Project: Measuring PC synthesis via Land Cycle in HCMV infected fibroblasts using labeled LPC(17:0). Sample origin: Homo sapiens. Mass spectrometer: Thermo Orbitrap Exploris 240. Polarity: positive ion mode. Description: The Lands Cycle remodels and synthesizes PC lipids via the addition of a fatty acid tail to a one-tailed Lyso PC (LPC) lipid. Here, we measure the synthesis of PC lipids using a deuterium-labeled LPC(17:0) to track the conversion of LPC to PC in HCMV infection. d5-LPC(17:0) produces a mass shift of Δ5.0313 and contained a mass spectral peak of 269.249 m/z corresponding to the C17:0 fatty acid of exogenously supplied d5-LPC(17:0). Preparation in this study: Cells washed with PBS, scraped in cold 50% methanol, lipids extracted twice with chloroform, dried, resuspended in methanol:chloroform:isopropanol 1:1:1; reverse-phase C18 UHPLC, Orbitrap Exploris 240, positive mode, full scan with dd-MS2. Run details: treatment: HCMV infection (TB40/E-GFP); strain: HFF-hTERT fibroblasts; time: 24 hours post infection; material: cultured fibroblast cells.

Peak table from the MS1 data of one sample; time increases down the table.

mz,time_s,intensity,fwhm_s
581.5611,492,5.5e5,3
1184.7934,492,5.2e5,6
838.6848,492,3.0e5,8
798.5376,492,2.6e5,11
668.6673,492,2.0e5,2
792.5909,492,1.8e5,5
1347.8808,492,1.7e5,2
761.7118,492,1.7e5,5
1008.7326,492,1.6e5,4
448.2690,492,9.3e4,9
660.5924,492,4.6e5,6
701.4094,492,3.4e5,4
762.5584,492,2.8e5,3
694.4962,492,2.4e5,5
339.3451,492,1.3e5,88
586.4519,492,1.1e5,12
1070.7585,492,1.0e5,3
601.4822,492,8.9e4,4
490.2282,492,8.6e4,9
607.3898,493,5.3e5,4
327.2893,493,4.7e5,4
611.5438,493,4.1e5,8
774.5400,493,3.3e5,5
823.6397,493,3.2e5,14
700.6258,493,2.8e5,4
582.5120,493,2.6e5,4
614.5706,493,2.4e5,4
285.2423,493,2.4e5,4
542.5187,493,1.9e5,4
661.6502,493,1.8e5,4
593.4543,493,1.5e5,3
714.6408,493,9.2e4,2
341.2687,493,9.1e4,13
885.7861,494,4.6e5,4
798.6807,494,4.1e5,5
642.6024,494,4.0e5,4
593.5977,494,3.5e5,4
652.6713,494,2.4e5,5
1240.9299,494,2.1e5,2
615.5731,494,1.9e5,7
